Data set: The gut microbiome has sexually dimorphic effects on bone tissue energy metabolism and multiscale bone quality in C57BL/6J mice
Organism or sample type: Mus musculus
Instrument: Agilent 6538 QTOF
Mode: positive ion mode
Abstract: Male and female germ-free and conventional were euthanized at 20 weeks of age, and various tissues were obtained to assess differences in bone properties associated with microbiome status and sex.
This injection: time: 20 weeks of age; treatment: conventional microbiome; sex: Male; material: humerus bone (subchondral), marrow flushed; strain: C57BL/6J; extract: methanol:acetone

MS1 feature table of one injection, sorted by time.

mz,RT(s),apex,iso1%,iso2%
334.949,263,1.2e4,-,-
171.979,263,1.1e4,-,-
318.971,263,6.5e3,-,-
662.366,264,9.2e3,83,-
684.895,264,6.5e3,-,-
203.929,266,1.3e4,-,-
670.356,266,7.6e3,-,-
537.906,266,7.4e3,-,-
104.406,266,5.4e3,-,-
390.912,267,7.6e3,-,-
212.140,267,4.9e3,-,-
138.101,269,1.3e4,-,-
400.939,269,1.0e4,-,-
416.910,269,6.0e3,-,-
104.477,269,4.2e3,-,-
384.967,270,7.5e3,-,-
321.928,271,1.0e4,-,-
305.957,271,8.2e3,-,-
118.120,271,3.7e3,-,-
123.135,271,3.7e3,-,-
134.093,273,8.0e3,-,-
337.902,273,6.7e3,-,-
106.112,274,9.8e3,-,-
148.110,274,9.2e3,-,-
810.492,274,4.2e3,-,-
692.369,275,8.4e3,55,-
138.097,275,8.4e3,-,-
111.088,275,8.3e3,-,-
242.922,275,7.0e3,-,-
226.948,275,4.2e3,-,-
258.896,277,5.8e3,-,-
407.014,278,3.8e3,-,-
339.003,279,6.8e3,-,-
104.314,279,6.7e3,-,-
327.984,279,5.8e3,-,-
354.977,281,5.4e3,-,-
329.087,281,4.7e3,-,-
343.958,281,4.5e3,-,-
328.009,282,6.7e3,-,-
345.061,282,6.5e3,-,-
343.983,282,4.9e3,-,-
146.056,282,4.4e3,-,-
413.070,282,4.4e3,-,-
222.164,284,9.0e3,-,-
774.534,284,6.7e3,-,-
200.064,284,6.0e3,-,-
251.198,284,5.5e3,-,-
316.206,284,5.4e3,-,-
107.070,284,4.9e3,-,-
261.083,284,4.7e3,-,-
134.016,284,4.5e3,-,-
226.022,285,1.2e4,-,-
770.503,285,1.1e4,-,-
131.046,285,8.6e3,-,-
231.164,285,7.5e3,-,-
105.043,285,5.9e3,-,-
266.193,286,1.2e4,-,-
288.174,286,1.0e4,-,-
304.147,286,6.3e3,-,-
137.073,286,6.2e3,-,-
750.535,286,5.7e3,-,-
192.155,286,4.5e3,-,-
241.996,288,1.2e4,-,-
147.041,288,8.1e3,-,-
852.480,288,7.4e3,-,-
836.509,288,6.8e3,-,-
178.020,288,6.6e3,-,-
169.168,288,6.5e3,-,-
810.492,288,6.2e3,-,-
118.082,288,6.2e3,-,-
714.376,288,5.9e3,92,-
162.047,288,5.4e3,-,-
828.482,288,5.3e3,-,-
310.218,289,1.2e4,-,-
802.472,289,1.2e4,-,-
133.028,289,1.1e4,-,-
788.505,289,1.0e4,49,-
768.544,289,8.5e3,-,-
182.075,289,8.2e3,-,-
257.990,290,1.0e4,-,-
310.052,290,8.9e3,-,-
209.993,290,8.7e3,-,-
225.964,290,7.6e3,-,-
332.034,290,6.9e3,-,-
193.996,290,6.5e3,-,-
806.497,290,4.8e3,-,-
363.978,292,8.2e3,-,-
354.244,292,8.1e3,-,-
326.028,292,5.2e3,-,-
106.062,292,3.4e3,-,-
789.433,293,1.0e4,-,-
489.113,293,9.1e3,-,-
473.140,293,8.7e3,-,-
527.072,293,6.2e3,-,-
744.545,293,4.4e3,-,-
495.123,293,4.4e3,-,-
203.929,294,5.6e3,-,-
736.387,294,5.0e3,-,-
453.164,294,3.8e3,-,-
258.896,296,1.1e4,-,-
264.839,296,9.9e3,-,-
206.880,296,7.6e3,-,-
124.920,296,7.2e3,-,-
290.843,296,7.0e3,-,-
144.133,296,3.4e3,-,-
118.120,297,8.9e3,-,-
165.962,297,7.6e3,-,-
126.124,297,3.9e3,-,-
436.224,300,1.0e4,-,-
144.079,301,1.0e4,-,-
152.016,303,1.1e4,-,-
193.120,303,1.1e4,-,-
118.063,303,9.2e3,-,-
752.260,304,1.2e4,-,-
621.191,304,8.3e3,-,-
132.407,305,1.0e4,-,-
605.216,307,9.8e3,-,-
444.199,307,9.0e3,-,-
736.283,307,8.8e3,-,-
132.475,307,8.7e3,-,-
132.383,308,1.2e4,-,-
376.221,309,9.5e3,-,-
376.187,311,1.2e4,-,-
150.055,311,1.2e4,-,-
113.105,312,8.9e3,-,-
242.153,312,7.6e3,-,-
129.098,314,9.5e3,-,-
277.135,314,9.1e3,-,-
332.034,315,1.2e4,-,-
246.103,315,1.2e4,-,-
168.030,315,1.0e4,-,-
233.146,315,9.9e3,-,-
858.515,315,6.6e3,-,-
170.055,316,1.1e4,-,-
585.369,316,1.1e4,-,-
210.154,316,1.1e4,-,-
192.155,316,8.6e3,-,-
486.317,316,8.5e3,-,-
812.533,316,8.2e3,-,-
792.543,316,6.7e3,-,-
112.083,316,6.5e3,-,-
808.503,316,5.6e3,-,-
173.199,318,1.2e4,-,-
128.140,318,1.2e4,-,-
196.138,318,1.0e4,-,-
458.295,318,8.2e3,-,-
268.194,318,7.4e3,-,-
407.224,318,7.1e3,-,-
470.299,318,5.0e3,-,-
169.983,319,1.0e4,-,-
788.534,320,7.5e3,-,-
178.006,320,6.6e3,-,-
322.184,320,6.3e3,-,-
260.190,320,6.3e3,-,-
361.177,320,6.2e3,-,-
525.293,320,6.2e3,-,-
893.463,322,1.0e4,-,-
488.229,322,9.2e3,-,-
246.174,322,8.9e3,-,-
110.067,322,5.9e3,-,-
790.547,322,5.0e3,-,-
261.128,322,4.6e3,-,-
137.106,323,9.4e3,-,-
266.051,323,7.4e3,-,-
232.149,323,7.2e3,-,-
199.985,323,6.4e3,-,-
128.069,323,6.1e3,-,-
371.320,323,6.1e3,-,-
343.287,324,1.1e4,-,-
682.403,324,8.7e3,-,-
106.047,324,6.5e3,-,-
114.051,324,5.3e3,-,-
123.135,324,4.5e3,-,-
109.073,326,9.1e3,-,-
321.105,326,6.6e3,-,-
588.301,326,5.6e3,-,-
644.329,326,4.8e3,-,-
620.299,327,1.0e4,-,-
381.243,327,7.7e3,-,-
101.962,327,7.4e3,-,-
102.951,327,7.0e3,-,-
365.273,327,6.9e3,-,-
287.047,327,6.2e3,-,-
568.305,327,6.1e3,-,-
630.317,327,5.8e3,-,-
276.187,327,5.1e3,-,-
160.031,328,1.2e4,-,-
337.078,328,1.1e4,-,-
333.995,328,8.2e3,-,-
111.940,328,6.8e3,-,-
207.962,328,6.6e3,-,-
606.312,328,6.4e3,-,-
604.292,328,5.2e3,-,-
428.256,328,3.8e3,-,-
126.961,330,9.3e3,-,-
260.167,330,6.6e3,-,-
340.034,330,6.3e3,-,-
152.115,331,1.1e4,-,-
318.052,331,9.3e3,-,-
120.907,331,7.7e3,-,-
269.117,331,7.6e3,-,-
222.984,331,5.1e3,-,-
466.326,333,1.0e4,-,-
135.923,334,1.2e4,-,-
112.050,334,6.0e3,-,-
335.044,334,5.4e3,-,-
373.037,334,5.1e3,-,-
387.016,334,4.7e3,-,-
357.025,334,4.5e3,-,-
124.202,334,4.1e3,-,-
177.019,335,7.2e3,-,-
101.068,335,7.1e3,-,-
122.903,335,4.4e3,-,-
371.038,337,1.2e4,-,-
273.115,337,6.4e3,-,-
351.057,337,4.9e3,-,-
238.965,337,4.2e3,-,-
147.075,338,1.2e4,-,-
921.509,338,1.2e4,50,-
347.061,338,9.3e3,-,-
480.239,338,9.0e3,-,-
235.163,338,8.7e3,-,-
159.003,338,8.5e3,-,-
359.084,338,8.4e3,-,-
527.136,338,6.3e3,-,-
728.274,338,5.5e3,-,-
937.487,338,5.3e3,-,-
236.969,338,4.4e3,-,-
124.210,338,3.8e3,-,-
570.247,339,1.1e4,-,-
1051.565,339,9.2e3,70,-
530.319,339,7.8e3,-,-
550.277,339,6.7e3,-,-
369.045,339,6.5e3,-,-
180.095,339,6.3e3,-,-
120.097,341,8.3e3,-,-
358.248,341,5.9e3,-,-
500.267,342,8.5e3,-,-
524.265,342,7.0e3,-,-
126.089,342,5.0e3,-,-
261.128,345,4.6e3,-,-
837.536,345,3.1e3,-,-
476.269,346,9.1e3,-,-
240.095,348,7.1e3,-,-
137.962,348,5.0e3,-,-
213.154,348,4.3e3,-,-
651.526,348,3.3e3,-,-
125.134,348,2.6e3,-,-
118.907,349,8.8e3,-,-
266.051,349,5.3e3,-,-
887.554,349,4.7e3,-,-
933.530,349,3.6e3,-,-
227.000,349,3.2e3,-,-
909.534,350,1.3e4,56,-
310.016,350,5.5e3,-,-
122.903,350,4.0e3,-,-
121.086,350,3.9e3,-,-
169.983,352,4.8e3,-,-
199.985,352,3.5e3,-,-
502.253,353,1.1e4,50,-
965.538,353,7.0e3,-,-
900.539,353,6.8e3,-,-
288.032,353,5.2e3,-,-
124.214,353,4.3e3,-,-
124.229,353,4.0e3,-,-
206.020,356,5.9e3,-,-
506.353,358,1.1e4,-,-
502.323,358,8.2e3,-,-
806.981,360,1.2e4,-,-
385.165,360,1.1e4,-,-
818.591,360,1.1e4,-,-
818.561,360,9.5e3,-,-
886.502,361,1.0e4,-,-
896.456,361,9.2e3,-,-
898.459,361,9.0e3,-,-
796.602,363,1.2e4,-,-
524.265,365,1.2e4,-,-
504.336,367,9.7e3,-,-
798.527,368,1.3e4,-,-
139.117,369,6.8e3,-,-
812.543,369,6.2e3,-,-
718.565,371,8.4e3,-,-
728.509,372,9.4e3,-,-
627.526,373,3.3e3,-,-
135.923,375,8.5e3,-,-
592.256,375,6.4e3,-,-
139.121,375,6.4e3,-,-
526.306,376,1.1e4,38,-
124.229,376,4.2e3,-,-
124.210,376,3.9e3,-,-
174.143,376,3.7e3,-,-
254.144,378,1.0e4,-,-
546.279,379,1.0e4,-,-
191.038,379,7.6e3,-,-
535.811,379,7.3e3,-,-
548.288,379,3.5e3,-,-
792.543,379,3.0e3,-,-
909.535,379,2.9e3,-,-
141.134,379,2.5e3,-,-
853.573,380,9.4e3,50,41
132.099,380,4.2e3,-,-
169.983,380,3.6e3,-,-
124.380,380,2.3e3,-,-
122.903,382,4.1e3,-,-
137.041,382,2.8e3,-,-
325.181,383,8.1e3,-,-
245.182,383,5.2e3,-,-
122.068,383,3.6e3,-,-
227.111,383,3.0e3,-,-
198.121,383,2.3e3,-,-
643.279,384,7.3e3,-,-
311.168,384,4.6e3,-,-
187.140,384,4.4e3,-,-
305.154,384,3.0e3,-,-
667.280,384,2.9e3,-,-
240.127,386,8.6e3,-,-
120.907,386,7.2e3,-,-
645.292,386,2.9e3,-,-
603.284,387,6.0e3,-,-
130.084,387,3.5e3,-,-
121.086,387,3.2e3,-,-
120.968,387,2.6e3,-,-
303.225,388,6.7e3,-,-
101.962,388,6.0e3,-,-
139.100,388,5.4e3,-,-
252.075,390,6.8e3,-,-
284.009,390,4.6e3,-,-
110.941,390,2.7e3,-,-
568.289,391,8.5e3,-,-
137.106,391,7.7e3,-,-
114.088,391,3.0e3,-,-
120.097,391,3.0e3,-,-
557.825,393,8.8e3,45,-
111.940,393,8.2e3,-,-
147.087,393,5.9e3,-,-
210.013,394,1.0e4,-,-
835.654,394,5.9e3,-,-
141.933,394,3.4e3,-,-
337.097,394,3.2e3,-,-
149.021,395,1.2e4,-,-
787.655,397,4.6e3,-,-
126.097,397,2.7e3,-,-
118.907,398,1.1e4,-,-
268.143,398,7.3e3,-,-
254.128,398,5.8e3,-,-
312.132,398,5.4e3,-,-
261.128,398,4.8e3,-,-
195.053,398,4.7e3,-,-
120.968,398,3.9e3,-,-
334.115,399,1.2e4,-,-
731.601,399,1.2e4,52,-
126.961,399,1.1e4,-,-
320.096,399,4.9e3,-,-
247.048,399,3.9e3,-,-
241.147,401,6.3e3,-,-
185.095,401,4.6e3,-,-
434.055,401,4.5e3,-,-
725.546,402,1.2e4,-,-
358.136,402,8.5e3,-,-
340.034,402,3.8e3,-,-
380.117,403,1.1e4,-,-
102.951,403,7.6e3,-,-
243.133,403,7.0e3,-,-
198.121,403,5.7e3,-,-
309.104,405,1.2e4,-,-
264.109,405,9.9e3,-,-
579.838,405,6.6e3,-,-
234.060,405,6.2e3,-,-
125.014,405,5.3e3,-,-
141.043,405,5.2e3,-,-
115.960,405,4.2e3,-,-
220.059,405,3.4e3,-,-
249.086,406,4.7e3,-,-
124.148,408,1.0e4,-,-
217.097,408,4.5e3,-,-
115.975,408,4.4e3,-,-
110.005,408,3.9e3,-,-
298.076,409,5.6e3,-,-
112.954,409,3.8e3,-,-
113.935,409,3.8e3,-,-
371.052,409,3.7e3,-,-
131.959,409,3.5e3,-,-
113.961,410,9.5e3,-,-
339.195,410,4.4e3,-,-
111.943,412,6.4e3,-,-
123.962,412,4.6e3,-,-
383.161,414,1.2e4,-,-
660.228,414,8.5e3,-,-
648.273,416,8.7e3,-,-
582.285,417,1.2e4,-,-
1109.638,418,1.1e4,-,-
237.987,421,1.1e4,-,-
111.510,421,1.1e4,-,-
580.281,422,1.3e4,-,-
130.092,422,1.1e4,-,-
586.228,422,1.1e4,-,-
478.320,422,8.9e3,-,-
715.427,424,9.2e3,-,-
492.302,425,1.0e4,-,-
111.940,425,8.3e3,-,-
